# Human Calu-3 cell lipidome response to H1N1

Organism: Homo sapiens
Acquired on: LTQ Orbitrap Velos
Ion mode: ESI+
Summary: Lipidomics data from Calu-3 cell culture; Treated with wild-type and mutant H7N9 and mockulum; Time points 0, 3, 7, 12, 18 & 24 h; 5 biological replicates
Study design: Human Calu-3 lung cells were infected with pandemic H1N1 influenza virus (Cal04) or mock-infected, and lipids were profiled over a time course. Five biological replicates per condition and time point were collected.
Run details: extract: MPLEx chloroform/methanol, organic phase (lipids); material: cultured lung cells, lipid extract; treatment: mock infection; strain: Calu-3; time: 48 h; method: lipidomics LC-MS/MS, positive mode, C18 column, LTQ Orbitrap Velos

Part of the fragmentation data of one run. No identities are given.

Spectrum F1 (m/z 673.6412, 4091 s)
mz: [391.375, 373.363, 655.667, 247.178, 417.507, 323.363, 265.215, 321.267, 289.281]
intensity: [100, 52, 10, 6, 6, 5, 5, 4, 4]

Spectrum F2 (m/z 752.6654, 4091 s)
mz: [95.085, 109.100, 479.403, 453.388, 123.115, 121.100, 97.100, 135.115, 141.126, 577.511, 127.110, 265.249, 591.526, 149.131, 137.131, 439.373, 111.116, 467.404, 93.069, 239.233, 107.084, 507.434]
intensity: [100, 78, 63, 59, 51, 39, 37, 35, 33, 30, 24, 18, 18, 16, 15, 15, 14, 13, 12, 11, 10, 10]

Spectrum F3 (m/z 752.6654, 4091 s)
mz: [735.559, 710.728, 709.909, 454.509, 655.678, 393.333, 429.266, 630.889, 564.540, 362.248, 333.230, 361.446, 480.372, 736.773, 694.578, 540.649, 345.238, 294.347, 592.805, 465.452, 434.751, 640.456]
intensity: [100, 46, 30, 27, 25, 25, 24, 23, 22, 22, 21, 20, 20, 20, 18, 18, 17, 16, 15, 15, 14, 14]

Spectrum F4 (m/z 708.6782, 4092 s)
mz: [690.716, 691.645, 663.600, 673.726, 340.333, 667.300, 339.352, 426.391, 184.129, 692.403, 425.501, 369.337, 648.517, 563.713, 370.397, 448.374, 352.394, 664.594, 650.580, 471.505]
intensity: [100, 76, 34, 25, 14, 13, 13, 12, 12, 11, 10, 9, 7, 6, 6, 5, 5, 5, 5, 4]

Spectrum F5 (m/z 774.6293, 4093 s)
mz: [774.619, 184.093, 756.780, 362.221, 758.692, 339.020, 629.655, 660.704, 673.029, 285.175, 521.354, 658.698, 651.544, 598.643, 676.296, 443.513, 718.700, 528.589, 234.224, 366.182, 630.515, 265.292]
intensity: [100, 21, 16, 5, 5, 4, 4, 3, 3, 3, 3, 2, 2, 2, 2, 2, 2, 1, 1, 1, 1, 1]

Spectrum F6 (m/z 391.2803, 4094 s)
mz: [373.383, 293.281, 307.249, 111.116, 123.114, 195.140, 249.189, 267.267, 384.120, 279.005, 151.150, 137.173, 121.038, 179.077, 294.303, 95.083, 309.122, 82.947, 149.188, 112.985, 93.128, 161.201]
intensity: [100, 42, 35, 31, 30, 26, 25, 25, 21, 21, 18, 16, 15, 14, 14, 12, 10, 9, 9, 7, 6, 5]

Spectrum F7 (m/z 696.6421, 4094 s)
mz: [678.882, 311.284, 679.607, 535.496, 451.433, 677.921, 680.721, 312.324, 636.457, 638.615, 599.631, 437.409, 411.404, 424.951, 386.404]
intensity: [100, 88, 81, 58, 16, 13, 10, 9, 9, 7, 7, 7, 6, 5, 4]

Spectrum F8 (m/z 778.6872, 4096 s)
mz: [184.071, 479.403, 185.075, 186.075, 603.526, 109.100, 465.386, 507.434, 522.519, 493.421, 95.085, 654.613, 617.542, 265.249]
intensity: [100, 33, 27, 9, 9, 8, 7, 6, 6, 6, 6, 6, 5, 5]

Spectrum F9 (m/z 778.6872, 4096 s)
mz: [654.740, 479.466, 486.689, 523.521, 655.617, 735.540, 732.779, 742.481, 761.843, 524.964, 359.331, 507.557, 494.353, 522.534, 600.484, 437.352, 353.300, 465.387, 184.093, 765.322, 302.014, 481.682]
intensity: [100, 96, 65, 54, 53, 44, 44, 44, 42, 41, 35, 34, 24, 23, 22, 22, 20, 19, 17, 15, 15, 14]

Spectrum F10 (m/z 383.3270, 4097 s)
mz: [327.104, 365.358, 328.170, 197.179, 326.203, 231.189, 211.222, 146.919, 300.349, 299.307, 191.112, 297.988, 137.102, 309.297]
intensity: [100, 23, 21, 8, 8, 6, 6, 6, 5, 5, 5, 4, 4, 4]

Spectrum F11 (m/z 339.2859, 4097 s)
mz: [339.285, 95.085, 135.115, 121.100, 97.100, 109.100, 149.130, 265.249, 111.116, 247.239, 123.115, 107.084, 93.069, 163.146, 139.110, 125.095, 97.064, 153.126, 111.079, 137.131, 151.146, 177.161]
intensity: [100, 15, 12, 11, 11, 10, 7, 6, 5, 5, 5, 4, 3, 3, 3, 2, 2, 2, 2, 2, 2, 2]

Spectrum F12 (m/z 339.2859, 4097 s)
mz: [265.226, 247.298, 149.160, 321.321, 109.134, 95.054, 135.141, 121.155, 139.162, 163.073, 151.159, 97.131, 209.157, 125.110, 83.116, 153.095, 191.146, 223.206, 123.133, 177.191, 295.244]
intensity: [100, 52, 24, 24, 22, 22, 20, 16, 11, 11, 10, 10, 9, 9, 8, 7, 6, 5, 5, 4, 4]

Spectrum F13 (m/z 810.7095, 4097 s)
mz: [184.071, 207.995, 146.980, 627.518, 264.265, 605.535, 120.965, 751.560, 603.523]
intensity: [100, 26, 22, 13, 11, 6, 5, 5, 4]

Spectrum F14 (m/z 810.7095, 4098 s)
mz: [630.609, 751.610, 792.866, 793.646, 649.001, 604.574, 546.518, 502.749, 572.619, 764.718, 690.844, 808.328, 636.020, 354.343, 498.939, 537.652, 570.687, 359.954, 711.208, 752.459, 266.333, 698.160]
intensity: [100, 89, 48, 39, 34, 18, 15, 14, 14, 13, 12, 10, 10, 10, 9, 7, 7, 7, 6, 6, 5, 5]

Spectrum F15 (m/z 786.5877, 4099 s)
mz: [184.006, 768.898, 767.776, 503.603, 504.991, 694.679, 502.809, 752.699, 599.543, 193.024, 702.303, 522.705, 392.422, 675.067, 634.522, 531.461, 532.431, 771.275, 424.286, 581.640, 378.314, 264.316]
intensity: [100, 60, 18, 18, 18, 16, 13, 11, 11, 10, 10, 10, 9, 9, 9, 8, 8, 7, 6, 6, 6, 6]

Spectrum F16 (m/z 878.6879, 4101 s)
mz: [184.071, 819.613, 878.686, 673.640, 146.980, 695.622]
intensity: [100, 42, 15, 12, 11, 10]

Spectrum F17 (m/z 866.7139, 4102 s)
mz: [184.071, 521.449, 95.084, 207.995, 109.100, 121.100, 146.980, 135.115, 595.465, 683.655, 621.480, 131.084, 123.115, 119.084, 91.053, 133.100, 93.069, 97.100, 145.099, 567.432]
intensity: [100, 46, 14, 12, 11, 10, 9, 7, 7, 6, 6, 6, 5, 5, 5, 5, 5, 5, 4, 4]

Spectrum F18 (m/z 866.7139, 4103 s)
mz: [807.683, 683.652, 848.793, 661.673, 849.562, 521.557, 743.658, 806.907, 822.797, 184.075, 555.348, 585.553]
intensity: [100, 15, 12, 9, 9, 8, 8, 7, 7, 4, 4, 4]

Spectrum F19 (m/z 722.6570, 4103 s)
mz: [184.071, 185.074, 186.075]
intensity: [100, 27, 12]

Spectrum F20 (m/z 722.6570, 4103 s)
mz: [705.583, 425.371, 561.622, 184.013, 722.654, 451.421, 704.704, 706.502, 184.960, 662.600, 599.594, 364.276, 625.482, 423.321, 663.633, 664.546, 437.396, 359.303, 453.529, 679.450, 596.471, 463.520]
intensity: [100, 47, 44, 32, 31, 30, 24, 14, 11, 9, 8, 8, 7, 6, 6, 6, 6, 5, 5, 4, 4, 4]

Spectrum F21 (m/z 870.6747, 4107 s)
mz: [184.018, 811.670, 572.381, 615.541, 746.667, 852.847, 810.605, 847.485, 852.084, 462.204, 599.649, 724.562, 464.392, 689.495, 642.470, 587.669, 853.563, 835.643, 812.965, 617.542, 800.705, 488.217]
intensity: [100, 56, 32, 28, 28, 27, 25, 24, 23, 22, 21, 20, 20, 19, 19, 18, 18, 17, 17, 17, 17, 16]

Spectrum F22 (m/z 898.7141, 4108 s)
mz: [184.052, 643.531, 569.424, 670.544, 570.536, 642.804, 644.540, 879.987, 492.510, 880.910, 615.622, 839.718, 520.460, 464.347, 669.523, 490.213, 616.487, 594.094, 634.563, 813.834, 614.527, 840.908]
intensity: [100, 59, 55, 52, 42, 39, 37, 36, 33, 30, 27, 27, 26, 24, 21, 21, 15, 15, 15, 14, 14, 14]

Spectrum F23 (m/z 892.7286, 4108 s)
mz: [184.071, 95.084, 121.100, 135.115, 109.100, 146.980, 91.053, 131.084, 547.466, 93.069, 107.084, 119.084, 124.998, 97.100, 283.260, 123.115, 133.099, 145.099, 105.069, 117.069, 149.130]
intensity: [100, 17, 14, 11, 11, 10, 10, 8, 8, 7, 7, 7, 6, 6, 6, 5, 5, 5, 5, 5, 5]

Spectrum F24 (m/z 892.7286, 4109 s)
mz: [833.632, 709.603, 547.563, 874.843, 875.794, 563.654, 311.325, 850.010, 874.027]
intensity: [100, 15, 13, 8, 7, 6, 5, 5, 5]

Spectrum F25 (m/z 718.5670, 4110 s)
mz: [183.986, 577.630, 700.739, 699.755, 701.654]
intensity: [100, 44, 19, 8, 6]

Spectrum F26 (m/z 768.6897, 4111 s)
mz: [184.071, 709.505, 523.456, 522.453, 563.531, 146.980, 468.407, 551.487, 496.437, 497.441, 550.485, 469.410, 585.517, 495.430]
intensity: [100, 35, 15, 13, 10, 9, 9, 9, 8, 7, 6, 6, 5, 4]

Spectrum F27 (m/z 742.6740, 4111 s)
mz: [184.071, 496.438, 497.441, 469.409, 525.471, 683.489, 468.407, 524.468, 495.434, 95.085, 467.403, 537.516, 601.512, 146.980, 553.502, 109.100]
intensity: [100, 36, 36, 22, 22, 21, 19, 13, 8, 7, 7, 7, 6, 5, 5, 4]

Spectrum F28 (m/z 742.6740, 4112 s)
mz: [496.493, 497.471, 525.513, 468.468, 524.534, 469.454, 495.484, 553.561, 467.490, 683.543, 601.588, 523.538, 552.586, 184.008]
intensity: [100, 95, 61, 59, 49, 42, 33, 24, 22, 20, 16, 15, 13, 5]

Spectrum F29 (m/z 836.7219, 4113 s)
mz: [184.071, 146.980, 120.965, 653.596, 164.006, 124.999, 95.084]
intensity: [100, 16, 12, 11, 10, 5, 4]

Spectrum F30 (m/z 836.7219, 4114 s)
mz: [577.728, 777.687, 793.840, 818.845, 819.773, 695.707, 579.631, 612.786, 821.913, 808.874, 725.018, 597.755, 554.508, 777.025, 712.631, 563.626, 668.854, 764.647, 555.384, 801.585, 441.460, 607.824]
intensity: [100, 74, 72, 36, 33, 25, 23, 20, 18, 17, 15, 15, 15, 15, 12, 11, 11, 11, 10, 9, 9, 8]

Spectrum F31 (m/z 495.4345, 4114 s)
mz: [95.085, 495.433, 109.100, 439.197, 123.115, 383.136, 211.203, 97.100, 183.172, 111.116, 137.131, 239.234, 327.073, 193.192, 151.146, 165.162]
intensity: [100, 99, 74, 47, 35, 30, 27, 24, 18, 17, 14, 7, 7, 5, 5, 4]

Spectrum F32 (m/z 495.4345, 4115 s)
mz: [439.228, 211.137, 183.101, 239.215, 123.091, 109.151, 440.281, 383.216, 137.005]
intensity: [100, 63, 33, 32, 15, 14, 13, 10, 9]

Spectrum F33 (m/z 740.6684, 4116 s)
mz: [495.543, 523.635, 467.517, 681.633, 551.713, 722.720, 439.663, 698.706, 579.616, 528.301, 541.427, 697.572, 657.505, 647.885]
intensity: [100, 75, 61, 53, 26, 16, 13, 11, 8, 7, 5, 5, 5, 4]

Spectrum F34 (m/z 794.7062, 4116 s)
mz: [184.071, 523.456, 522.453, 494.421, 495.425, 146.980, 95.084, 549.474, 109.100, 521.446, 577.501, 548.465, 135.115, 121.100, 493.421, 97.100, 576.501, 123.115, 605.535]
intensity: [100, 22, 19, 15, 15, 14, 9, 9, 8, 7, 7, 6, 6, 6, 6, 5, 5, 5, 4]

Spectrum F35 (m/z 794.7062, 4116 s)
mz: [523.466, 522.445, 777.708, 495.439, 494.424, 549.522, 577.614, 735.591, 521.473, 493.487, 548.527, 605.604, 576.542, 551.530, 604.609, 575.722, 547.514, 776.913, 550.583, 520.792, 184.055, 648.764]
intensity: [100, 89, 66, 66, 60, 54, 40, 33, 32, 30, 30, 27, 25, 16, 16, 11, 10, 9, 9, 7, 7, 6]

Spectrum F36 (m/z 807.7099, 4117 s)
mz: [184.071, 146.980, 625.506, 603.525, 749.492, 765.557, 120.965, 185.074, 186.075]
intensity: [100, 48, 29, 17, 7, 6, 5, 5, 4]

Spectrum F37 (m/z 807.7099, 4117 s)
mz: [749.527, 750.771, 625.716, 748.374, 496.557, 517.513, 684.724, 545.407, 402.187, 569.631, 688.558, 664.563, 571.763, 645.772, 628.715, 527.737, 428.416, 414.094, 562.044, 581.637, 693.455, 624.474]
intensity: [100, 25, 24, 21, 18, 16, 15, 13, 13, 12, 11, 10, 10, 9, 9, 9, 8, 8, 8, 7, 7, 7]

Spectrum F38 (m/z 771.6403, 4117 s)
mz: [184.071, 771.637, 95.084, 109.100, 521.449, 467.403, 493.419, 495.434, 123.115, 185.074, 97.100, 549.481, 121.100, 577.511, 137.131, 135.115, 543.432, 211.202, 111.115, 489.384, 183.171, 515.399]
intensity: [100, 54, 39, 24, 23, 22, 17, 14, 13, 12, 11, 11, 10, 10, 9, 9, 8, 8, 6, 5, 5, 5]

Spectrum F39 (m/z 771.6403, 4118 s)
mz: [543.477, 515.414, 571.518, 489.400, 599.548, 517.448, 545.470, 521.477, 549.577, 577.597, 467.488, 493.481, 712.695, 184.005, 495.452, 627.646]
intensity: [100, 66, 66, 63, 63, 55, 14, 13, 10, 9, 9, 7, 7, 7, 7, 6]

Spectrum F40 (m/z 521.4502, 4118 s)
mz: [521.449, 95.085, 109.100, 121.100, 135.115, 123.115, 97.100, 211.203, 237.218, 111.116, 137.131, 149.131, 219.208, 183.172, 107.084, 93.069, 265.250, 163.146, 139.110, 151.146, 165.162, 247.239]
intensity: [100, 56, 41, 25, 24, 23, 22, 13, 13, 13, 12, 11, 9, 8, 7, 7, 5, 4, 4, 4, 3, 3]

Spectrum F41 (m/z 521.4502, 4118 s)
mz: [237.192, 265.181, 211.155, 285.196, 219.132, 135.106, 183.192, 447.535, 293.296, 123.144, 137.112, 121.044, 109.120, 247.206, 209.126, 321.316, 239.249, 163.181, 149.109, 257.213, 191.179, 151.099]
intensity: [100, 67, 67, 51, 28, 22, 22, 22, 19, 17, 17, 13, 12, 12, 11, 11, 10, 10, 10, 10, 8, 7]

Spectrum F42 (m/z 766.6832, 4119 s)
mz: [493.419, 521.449, 467.403, 495.434, 549.480, 577.511, 95.084, 109.100, 123.115, 265.249, 211.203, 97.100, 155.141, 239.234, 523.465, 137.131, 237.218, 121.100, 135.115, 111.116, 183.172, 439.373]
intensity: [100, 94, 93, 65, 55, 55, 38, 27, 15, 13, 13, 13, 13, 12, 12, 12, 12, 11, 10, 9, 8, 8]

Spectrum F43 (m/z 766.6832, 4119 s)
mz: [467.497, 521.524, 495.491, 493.508, 577.566, 549.541, 749.697, 523.508, 605.623, 439.505, 465.464]
intensity: [100, 92, 85, 82, 72, 62, 25, 16, 16, 10, 7]

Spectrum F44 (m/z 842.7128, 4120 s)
mz: [184.106, 811.017, 808.070, 719.753, 585.599, 538.709, 824.118, 451.484, 578.665, 504.498, 471.365, 787.275, 806.935, 264.979, 840.751, 416.267, 824.792, 656.718, 784.391, 730.746, 591.068, 782.733]
intensity: [100, 31, 31, 30, 30, 27, 27, 27, 24, 22, 19, 19, 16, 14, 12, 12, 12, 12, 11, 11, 11, 11]

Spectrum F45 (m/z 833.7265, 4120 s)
mz: [184.071, 185.074, 186.075, 747.480, 187.079]
intensity: [100, 35, 33, 6, 4]

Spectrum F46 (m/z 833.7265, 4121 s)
mz: [183.975, 747.661, 474.494, 791.673, 775.727, 816.702, 817.895, 186.111, 774.989, 184.987, 635.299, 693.863, 649.658, 577.662, 579.688, 575.617, 553.551, 702.268, 563.549, 557.570, 736.614, 578.510]
intensity: [100, 83, 63, 46, 45, 42, 42, 41, 37, 35, 33, 31, 28, 21, 20, 19, 18, 16, 16, 14, 13, 13]

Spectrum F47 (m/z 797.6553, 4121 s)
mz: [797.653, 184.071, 493.419, 521.449, 95.084, 109.100, 547.465, 121.100, 515.399, 135.115, 543.432, 97.100, 123.115, 265.249, 575.498, 603.527, 237.218, 569.447, 149.130, 185.074, 111.116, 549.481]
intensity: [100, 74, 42, 39, 39, 27, 20, 19, 18, 18, 15, 14, 14, 12, 11, 11, 11, 10, 9, 9, 9, 8]

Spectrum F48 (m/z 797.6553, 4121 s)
mz: [515.506, 543.514, 569.530, 597.583, 625.601, 571.548, 738.631, 541.505, 521.552, 493.524, 547.546, 575.544, 603.668, 487.428, 517.524, 653.567]
intensity: [100, 99, 58, 43, 40, 26, 17, 14, 12, 10, 7, 6, 5, 5, 4, 4]

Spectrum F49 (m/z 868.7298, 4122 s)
mz: [809.675, 184.138, 851.755, 850.885, 586.488, 625.614, 833.950, 585.409, 541.461, 850.035, 563.668, 547.662, 513.244, 662.048, 744.608, 840.300, 812.652, 839.258, 441.082, 754.656, 208.113, 604.518]
intensity: [100, 60, 53, 47, 32, 29, 28, 24, 14, 14, 14, 13, 12, 11, 11, 11, 11, 11, 10, 9, 9, 9]

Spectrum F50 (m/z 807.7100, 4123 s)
mz: [184.071, 185.074, 186.075, 146.981, 806.122]
intensity: [100, 33, 21, 5, 4]

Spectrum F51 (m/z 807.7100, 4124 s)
mz: [749.620, 723.815, 761.015, 792.334, 523.604, 185.020, 495.362, 789.600, 661.715, 535.552, 521.863, 684.641, 235.195, 683.777, 311.189, 746.688, 625.370, 525.470, 451.456, 700.478, 509.746, 511.261]
intensity: [100, 56, 47, 39, 36, 33, 31, 26, 22, 22, 21, 20, 20, 19, 16, 14, 14, 12, 12, 11, 11, 11]

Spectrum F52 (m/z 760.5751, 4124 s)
mz: [184.020, 509.371, 292.321, 531.520, 508.271, 376.409, 503.437, 741.607, 331.207, 507.565, 565.481, 517.857, 299.201, 621.481, 250.257, 577.091, 701.947, 604.486, 677.604, 537.855, 716.650, 394.689]
intensity: [100, 37, 19, 16, 16, 15, 12, 12, 10, 10, 10, 9, 9, 9, 9, 9, 8, 8, 8, 8, 8, 8]

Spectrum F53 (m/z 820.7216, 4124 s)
mz: [549.472, 184.071, 548.468, 521.443, 95.084, 520.437, 577.503, 121.100, 109.100, 135.115, 547.465, 146.980, 237.218, 576.501, 575.490, 238.222, 97.100, 123.115, 522.453, 523.457, 111.116, 149.130]
intensity: [100, 92, 77, 41, 34, 30, 30, 28, 26, 25, 24, 22, 21, 19, 18, 17, 17, 17, 14, 14, 12, 12]

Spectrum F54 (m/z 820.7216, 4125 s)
mz: [549.502, 548.534, 803.694, 521.479, 577.618, 547.516, 520.481, 576.563, 575.496, 519.515, 523.473, 551.590, 603.589, 522.486, 550.532, 602.656, 574.518, 696.771, 785.705]
intensity: [100, 73, 57, 35, 28, 27, 27, 25, 17, 10, 10, 10, 9, 8, 8, 7, 7, 6, 5]

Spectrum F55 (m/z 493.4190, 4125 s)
mz: [95.084, 109.100, 121.100, 135.115, 97.100, 93.069, 107.084, 123.115, 155.141, 137.131, 149.130, 111.116, 493.414, 111.079, 163.146, 265.250]
intensity: [100, 51, 42, 34, 31, 18, 17, 16, 15, 13, 13, 10, 9, 5, 4, 4]

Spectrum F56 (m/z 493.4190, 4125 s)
mz: [265.206, 155.108, 247.267, 237.257, 183.137, 419.493, 293.285, 321.343, 135.077, 209.127, 257.290, 121.058, 137.147, 285.183, 109.068, 149.108, 219.180, 123.137, 165.196, 163.181, 151.137, 313.296]
intensity: [100, 39, 30, 28, 28, 21, 20, 19, 18, 16, 15, 14, 13, 12, 11, 9, 9, 8, 6, 6, 6, 6]

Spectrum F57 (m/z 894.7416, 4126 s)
mz: [835.685, 877.828, 711.746, 836.669, 597.601, 599.485, 183.976, 687.928, 595.607, 612.490]
intensity: [100, 25, 12, 9, 7, 5, 5, 5, 4, 4]

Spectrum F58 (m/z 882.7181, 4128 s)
mz: [184.050, 823.740, 865.023, 640.417, 625.567, 864.098, 599.913, 693.350, 601.451, 870.301, 656.420, 839.735, 616.761, 577.695, 866.019, 826.618, 602.672, 347.392, 548.622, 645.554, 838.521]
intensity: [100, 27, 21, 20, 10, 10, 9, 8, 7, 7, 7, 6, 6, 6, 5, 5, 5, 5, 4, 4, 4]

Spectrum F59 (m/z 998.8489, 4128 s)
mz: [313.269, 184.071, 537.518, 390.033, 746.509, 95.084, 339.285, 257.855, 518.687, 669.547, 174.802, 557.014, 918.585, 108.145, 241.052, 146.936, 634.444, 205.852, 198.231, 760.889]
intensity: [100, 98, 15, 9, 9, 9, 8, 7, 7, 6, 6, 6, 6, 6, 6, 6, 6, 5, 5, 5]

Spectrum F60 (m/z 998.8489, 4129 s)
mz: [537.563, 555.468, 313.242, 427.337, 563.603, 981.005, 938.605, 963.988, 744.624, 605.591, 581.664, 852.742, 963.364, 739.596]
intensity: [100, 47, 29, 16, 13, 12, 10, 9, 8, 7, 7, 6, 5, 4]

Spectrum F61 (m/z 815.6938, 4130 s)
mz: [800.723, 184.094, 549.727, 798.876, 761.953, 576.704, 592.595, 796.990, 548.430, 588.792, 407.502, 789.074, 534.377, 478.531, 616.696, 547.591, 790.274, 533.420, 309.965, 696.849, 373.230, 532.538]
intensity: [100, 80, 44, 38, 38, 37, 29, 28, 28, 28, 27, 26, 24, 24, 22, 21, 20, 20, 19, 17, 16, 16]

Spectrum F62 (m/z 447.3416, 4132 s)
mz: [289.235, 141.106, 429.375, 307.184, 149.010, 403.379, 402.471, 430.289, 389.099, 401.474, 399.329, 361.074, 352.299, 439.338, 174.041]
intensity: [100, 72, 50, 25, 10, 7, 7, 7, 6, 6, 5, 5, 4, 4, 4]

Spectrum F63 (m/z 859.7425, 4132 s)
mz: [184.071, 185.075, 186.075]
intensity: [100, 23, 15]
